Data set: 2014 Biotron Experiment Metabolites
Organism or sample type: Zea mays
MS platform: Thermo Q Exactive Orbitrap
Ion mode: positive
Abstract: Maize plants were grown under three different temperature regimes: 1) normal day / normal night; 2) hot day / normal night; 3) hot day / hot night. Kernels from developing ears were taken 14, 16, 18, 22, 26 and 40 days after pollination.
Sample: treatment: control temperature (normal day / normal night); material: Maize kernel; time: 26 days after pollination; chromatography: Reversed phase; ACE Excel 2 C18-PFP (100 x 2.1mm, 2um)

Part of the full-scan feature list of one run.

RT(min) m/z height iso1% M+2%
9.85 102.0078 2.9e5 - -
9.85 411.0817 1.0e5 - -
9.85 433.1736 9.3e4 39 -
9.87 102.0609 2.4e5 - -
9.88 89.5072 1.1e6 - -
9.88 109.5223 5.7e5 - -
9.88 91.0282 5.2e5 - -
9.88 167.5757 3.5e5 - -
9.88 70.0132 3.2e5 - -
9.88 167.1181 2.1e5 - -
9.88 73.5324 1.5e5 - -
9.88 147.5640 9.3e4 - -
9.88 91.5052 8.4e4 - -
9.88 233.0787 7.0e5 11 -
9.88 149.0600 1.5e5 - -
9.88 211.0966 1.4e5 - -
9.88 166.0521 9.1e4 - -
9.89 90.5074 1.6e5 - -
9.89 91.0252 1.2e5 - -
9.90 83.5176 1.4e5 - -
9.91 109.0424 1.5e5 - -
9.91 103.5323 1.1e5 - -
9.93 89.5072 1.1e6 - -
9.93 463.1850 1.8e5 25 -
9.93 83.0608 1.0e5 - -
9.94 265.1413 8.3e4 - -
9.94 99.0560 6.9e5 - -
9.94 91.0282 4.7e5 - -
9.94 83.5176 1.5e5 - -
9.94 99.0145 1.3e5 - -
9.95 82.0229 4.2e5 - -
9.95 73.5324 1.4e5 - -
9.96 102.0071 3.1e5 - -
9.96 102.0081 2.3e5 - -
9.96 102.0560 1.1e5 - -
9.96 162.0678 8.8e4 - -
9.96 114.0174 8.6e4 - -
9.97 89.5072 1.1e6 - -
9.98 176.0707 5.8e5 11 -
9.99 82.0198 8.7e4 - -
10.00 123.5465 1.1e5 - -
10.01 83.5176 1.3e5 - -
10.01 369.1174 1.1e5 - -
10.01 322.0760 8.6e4 39 -
10.02 433.1736 2.6e5 - -
10.02 225.0756 2.1e5 13 -
10.02 73.5324 1.4e5 - -
10.02 207.0653 2.2e5 17 -
10.02 330.0732 9.7e4 23 -
10.03 102.0458 2.7e5 - -
10.03 102.0062 1.9e5 - -
10.03 99.0145 1.1e5 - -
10.05 91.0281 4.3e5 - -
10.05 90.5074 1.5e5 - -
10.05 82.0198 9.6e4 - -
10.06 73.5324 1.4e5 - -
10.06 102.0129 1.1e5 - -
10.06 88.5097 8.1e4 - -
10.07 112.5201 8.4e4 - -
10.07 102.0118 1.2e5 - -
10.08 89.5072 1.1e6 - -
10.08 70.0132 2.9e5 - -
10.09 102.0613 2.8e5 - -
10.09 463.1850 2.8e5 32 -
10.09 152.0166 1.1e5 - -
10.11 91.0282 4.8e5 - -
10.11 73.5324 1.4e5 - -
10.12 89.5073 1.1e6 - -
10.13 200.1648 4.0e5 - -
10.13 264.1572 1.9e5 - -
10.14 222.1467 4.8e5 13 -
10.14 124.5440 4.6e5 - -
10.15 89.5072 1.1e6 - -
10.15 151.0225 1.2e5 - -
10.15 212.1647 1.2e5 - -
10.16 70.0132 2.8e5 - -
10.16 230.1751 2.3e5 15 -
10.16 83.5176 1.6e5 - -
10.16 112.5201 8.8e4 - -
10.17 151.1118 1.3e5 - -
10.17 169.1226 1.2e5 - -
10.17 252.1568 9.8e4 - -
10.18 208.0394 8.7e5 - -
10.18 102.0560 1.4e5 - -
10.19 73.5324 1.2e5 - -
10.19 123.5507 1.1e5 - -
10.20 70.0132 2.7e5 - -
10.20 216.1961 2.3e5 13 -
10.20 238.1780 1.4e5 18 -
10.20 82.0198 8.8e4 - -
10.21 102.0616 3.1e5 - -
10.21 123.5466 1.1e5 - -
10.21 145.0650 9.2e4 - -
10.21 99.0560 6.8e5 - -
10.22 195.1382 3.2e5 13 -
10.22 70.0132 2.7e5 - -
10.22 99.0144 1.2e5 - -
10.23 102.0230 2.5e5 - -
10.24 73.5324 1.3e5 - -
10.26 99.0144 1.0e5 - -
10.27 315.1135 8.2e4 - -
10.28 102.0457 3.3e5 - -
10.28 475.3016 1.8e5 24 -
10.28 83.5176 1.4e5 - -
10.28 73.5324 1.4e5 - -
10.28 502.2391 1.1e5 20 -
10.28 122.5624 8.8e4 - -
10.28 480.2566 9.9e5 27 6
10.28 308.2224 8.4e5 20 -
10.28 458.2748 6.3e5 23 5
10.28 289.6415 4.1e5 30 -
10.28 123.5455 1.7e5 - -
10.28 112.5202 9.3e4 - -
10.29 248.6145 3.4e5 29 -
10.29 70.0132 2.8e5 - -
10.29 102.0618 2.8e5 - -
10.29 173.5758 8.4e4 - -
10.30 82.0228 3.8e5 - -
10.30 153.0625 1.5e5 20 -
10.30 219.1469 1.1e5 - -
10.32 89.5072 9.5e5 - -
10.32 191.1641 6.0e5 - -
10.32 99.0145 9.3e4 - -
10.33 115.1121 8.3e4 - -
10.34 70.0132 2.6e5 - -
10.34 89.5072 1.0e6 - -
10.34 156.0860 1.1e5 - -
10.35 102.0120 1.3e5 - -
10.35 122.5828 8.1e4 - -
10.35 113.1079 9.9e4 - -
10.36 73.5324 1.5e5 - -
10.36 132.0354 8.7e4 - -
10.37 102.0233 2.7e5 - -
10.38 102.0129 1.4e5 - -
10.38 83.5176 1.3e5 - -
10.39 99.0145 9.7e4 - -
10.41 91.0282 4.4e5 - -
10.41 102.0615 2.9e5 - -
10.41 70.0132 2.6e5 - -
10.41 102.0604 9.2e4 - -
10.42 517.1588 2.7e5 34 -
10.42 99.0560 7.1e5 - -
10.42 512.2038 1.7e5 - -
10.43 495.1771 5.0e5 32 6
10.43 287.5787 2.7e5 37 -
10.43 308.0915 1.6e5 44 -
10.43 83.5176 1.3e5 - -
10.43 164.0382 8.5e4 - -
10.44 102.0566 1.1e5 - -
10.44 112.5201 8.8e4 - -
10.45 70.0132 2.3e5 - -
10.46 102.0072 2.9e5 - -
10.46 102.0126 1.1e5 - -
10.46 99.0145 1.0e5 - -
10.47 70.0132 2.4e5 - -
10.47 102.0233 2.9e5 - -
10.47 102.0608 2.3e5 - -
10.48 73.5324 1.4e5 - -
10.48 102.0619 2.8e5 - -
10.48 212.1647 1.0e5 - -
10.48 99.0144 8.3e4 - -
10.49 234.1464 2.0e5 - -
10.49 193.1589 1.1e5 - -
10.50 82.0228 4.3e5 - -
10.50 95.0450 2.9e5 - -
10.50 83.5176 1.5e5 - -
10.50 123.5507 1.4e5 - -
10.50 89.5073 1.0e6 - -
10.50 70.0132 2.6e5 - -
10.50 102.0561 1.0e5 - -
10.50 211.1694 9.3e4 - -
10.51 251.1617 1.9e5 - -
10.52 175.0940 9.0e4 - -
10.52 70.0132 2.2e5 - -
10.53 82.0228 3.4e5 - -
10.53 102.0458 2.7e5 - -
10.53 99.0145 1.2e5 - -
10.55 102.0105 1.0e5 - -
10.55 70.0132 2.4e5 - -
10.55 73.5325 1.6e5 - -
10.56 89.5073 9.8e5 - -
10.56 99.0561 6.6e5 - -
10.56 83.5176 1.3e5 - -
10.57 82.0198 1.0e5 - -
10.57 123.5466 8.8e4 - -
10.57 99.0145 1.0e5 - -
10.57 169.0757 8.1e4 - -
10.58 82.0229 3.7e5 - -
10.59 123.5505 9.6e4 - -
10.60 123.5466 8.2e4 - -
10.60 73.5324 1.2e5 - -
10.62 83.5176 1.4e5 - -
10.62 112.5200 8.3e4 - -
10.64 102.0068 2.8e5 - -
10.64 205.6144 3.2e5 25 -
10.65 89.5072 9.6e5 - -
10.65 136.0219 1.5e5 - -
10.65 495.1773 1.3e5 33 -
10.65 226.1276 1.1e5 26 -
10.65 287.5788 1.0e5 - -
10.65 195.1385 9.7e4 - -
10.65 348.2749 9.6e4 28 -
10.65 82.0229 3.7e5 - -
10.65 70.0133 2.5e5 - -
10.65 73.5324 1.3e5 - -
10.65 112.5202 8.2e4 - -
10.66 353.2301 1.7e5 26 -
10.66 102.0629 1.6e5 - -
10.66 295.2267 1.3e5 23 -
10.66 102.0137 1.0e5 - -
10.68 103.0507 2.0e5 - -
10.68 154.0703 8.8e4 - -
10.68 99.0145 8.3e4 - -
10.68 83.5176 1.2e5 - -
10.69 102.0561 1.1e5 - -
10.70 244.1907 1.2e6 14 -
10.70 73.5324 1.4e5 - -
10.70 155.1070 8.6e4 - -
10.70 226.1803 5.0e5 13 -
10.70 266.1729 3.5e5 14 -
10.70 182.5993 1.4e5 30 -
10.71 427.2669 3.9e5 24 -
10.71 83.5176 1.4e5 - -
10.71 121.0655 1.1e5 - -
10.71 82.0198 8.2e4 - -
10.71 99.0144 8.7e4 - -
10.73 102.0607 1.8e5 - -
10.73 91.0282 4.1e5 - -
10.73 70.0132 2.4e5 - -
10.73 99.0146 1.0e5 - -
10.75 102.0235 2.8e5 - -
10.75 122.5331 8.1e4 - -
10.75 89.5073 9.2e5 - -
10.75 102.0618 2.9e5 - -
10.76 82.0229 3.5e5 - -
10.76 70.0132 2.4e5 - -
10.76 227.1642 8.7e4 - -
10.76 130.5221 1.1e5 - -
10.77 83.5176 1.1e5 - -
10.78 91.0283 4.1e5 - -
10.78 112.5201 8.4e4 - -
10.79 102.0458 2.3e5 - -
10.79 122.5121 8.3e4 - -
10.80 94.5475 2.0e5 - -
10.80 73.5325 1.4e5 - -
10.81 102.0232 3.1e5 - -
10.81 102.0610 2.2e5 - -
10.81 83.5176 1.2e5 - -
10.82 131.5528 3.5e5 - -
10.82 122.5326 9.1e4 - -
10.82 89.5073 9.3e5 - -
10.82 123.0463 3.3e5 - -
10.82 90.5075 1.5e5 - -
10.82 102.0574 8.5e4 - -
10.83 236.1621 3.7e5 - -
10.83 102.0621 2.8e5 - -
10.83 83.5176 1.3e5 - -
10.84 102.0746 8.5e4 - -
10.85 89.5072 8.5e5 - -
10.85 70.0132 2.7e5 - -
10.85 102.0566 1.1e5 - -
10.86 102.0119 1.0e5 - -
10.87 94.5462 3.1e5 - -
10.87 102.0561 1.2e5 - -
10.88 214.1803 3.5e5 - -
10.88 102.0071 2.8e5 - -
10.89 83.5176 1.3e5 - -
10.89 99.0145 8.4e4 - -
10.89 103.5324 1.1e5 - -
10.89 139.1120 8.3e4 - -
10.91 102.0060 1.0e5 - -
10.91 122.5622 8.6e4 - -
10.91 102.0457 3.1e5 - -
10.91 73.5325 1.3e5 - -
10.91 326.2325 1.2e5 - -
10.91 265.2163 9.5e4 - -
10.91 91.0252 8.5e4 - -
10.91 82.0198 8.3e4 - -
10.92 102.0080 2.3e5 - -
10.92 70.0132 2.0e5 - -
10.93 91.0282 3.9e5 - -
10.93 233.1624 9.1e4 - -
10.94 110.5224 8.6e5 - -
10.94 89.5072 8.5e5 - -
10.96 70.0131 2.0e5 - -
10.96 73.5324 1.4e5 - -
10.96 193.9738 5.0e5 - -
10.96 102.0748 9.7e4 - -
10.97 122.5439 1.0e5 - -
10.98 89.5073 8.7e5 - -
10.98 70.0132 2.1e5 - -
11.00 102.0618 2.5e5 - -
11.00 123.5508 1.2e5 - -
11.00 82.0198 8.3e4 - -
11.00 82.0228 3.4e5 - -
11.00 102.0129 1.3e5 - -
11.00 180.5837 8.6e4 - -
11.00 132.0354 8.1e4 - -
11.01 89.5073 8.8e5 - -
11.01 160.0704 1.4e5 - -
11.01 123.5464 1.3e5 - -
11.01 110.5224 8.9e5 - -
11.01 70.0132 2.2e5 - -
11.02 102.0747 9.0e4 - -
11.02 122.5625 8.4e4 - -
11.02 83.5176 1.4e5 - -
11.02 102.0565 1.2e5 - -
11.02 187.1265 1.2e5 - -
11.02 99.0145 9.6e4 - -
11.03 95.0447 3.7e5 - -
11.03 73.5324 1.1e5 - -
11.05 123.5507 1.0e5 - -
11.05 125.0964 1.0e5 - -
11.06 91.0282 3.5e5 - -
11.06 102.0747 8.4e4 - -
11.07 102.0071 2.7e5 - -
11.07 163.1121 4.0e5 12 -
11.07 295.2267 1.7e5 26 -
11.07 288.9220 1.2e5 - -
11.09 102.0615 2.5e5 - -
11.09 132.0354 8.1e4 - -
11.09 89.5073 8.3e5 - -
11.09 99.0146 9.9e4 - -
11.11 305.2088 3.0e5 19 -
11.11 110.5225 9.0e5 - -
11.11 70.0131 2.1e5 - -
11.11 248.1619 2.0e5 - -
11.11 90.5073 1.2e5 - -
11.12 89.5072 8.1e5 - -
11.12 226.1801 1.1e5 - -
11.12 99.0145 1.1e5 - -
11.12 83.5175 1.0e5 - -
11.12 102.0551 1.1e5 - -
11.14 123.5506 9.3e4 - -
11.14 122.5439 8.3e4 - -
11.15 102.0621 2.5e5 - -
11.15 102.0565 1.3e5 - -
11.15 102.0126 1.2e5 - -
11.16 89.5072 8.4e5 - -
11.17 261.1099 4.0e5 14 -
11.17 70.0132 1.9e5 - -
11.18 90.5074 1.3e5 - -
11.18 83.5176 1.2e5 - -
11.18 205.6145 1.1e5 - -
11.18 239.1277 1.0e5 - -
11.18 327.1412 9.8e4 - -
11.19 353.2303 3.4e5 18 -
11.19 91.0283 3.4e5 - -
11.19 123.5508 1.1e5 - -
11.19 331.2483 5.9e5 19 -
11.19 70.0132 2.1e5 - -
11.19 313.2371 1.1e5 23 -
11.20 226.1276 2.7e5 28 -
11.20 211.1331 8.1e4 - -
11.20 427.2670 3.6e5 22 -
11.21 89.5073 8.6e5 - -
11.21 73.5324 1.3e5 - -
11.21 99.0145 9.0e4 - -
11.21 90.5073 1.3e5 - -
11.22 192.1387 1.6e5 - -
11.22 102.0748 9.2e4 - -
11.23 167.0963 2.0e5 20 -
11.23 123.5457 1.3e5 - -
11.23 199.1695 8.7e4 - -
11.23 158.0913 8.3e4 - -
11.23 195.1748 1.3e6 12 -
11.23 177.1640 5.4e5 15 -
11.23 235.1667 1.1e5 - -
11.23 213.1850 9.9e4 - -
11.24 114.5589 1.4e5 - -
11.25 334.2350 2.0e5 - -
11.25 102.0128 1.1e5 - -
11.26 89.5073 7.4e5 - -
11.27 82.0228 3.2e5 - -
11.27 163.1121 4.2e5 11 -
11.29 70.0132 1.8e5 - -
11.29 82.0198 9.1e4 - -
11.31 102.0066 2.3e5 - -
11.31 102.0458 2.1e5 - -
11.34 89.5073 7.9e5 - -
11.34 73.5325 1.2e5 - -
11.34 102.0563 1.0e5 - -
11.34 103.0344 9.4e4 - -
11.35 303.0867 1.6e5 19 -
11.35 83.5176 1.1e5 - -
11.35 102.0747 8.2e4 - -
11.36 102.0610 1.6e5 - -
11.36 102.0458 2.7e5 - -
11.36 102.0076 2.5e5 - -
11.36 73.5325 1.4e5 - -
11.37 70.0132 1.9e5 - -
11.38 102.0564 1.0e5 - -
11.39 90.5074 1.5e5 - -
11.40 81.5184 3.7e5 - -
11.40 102.0618 2.3e5 - -
11.40 102.0088 1.1e5 - -
11.41 83.5176 1.1e5 - -
11.41 321.2041 8.1e4 - -
11.41 82.0227 2.9e5 - -
11.42 215.1642 1.2e5 - -
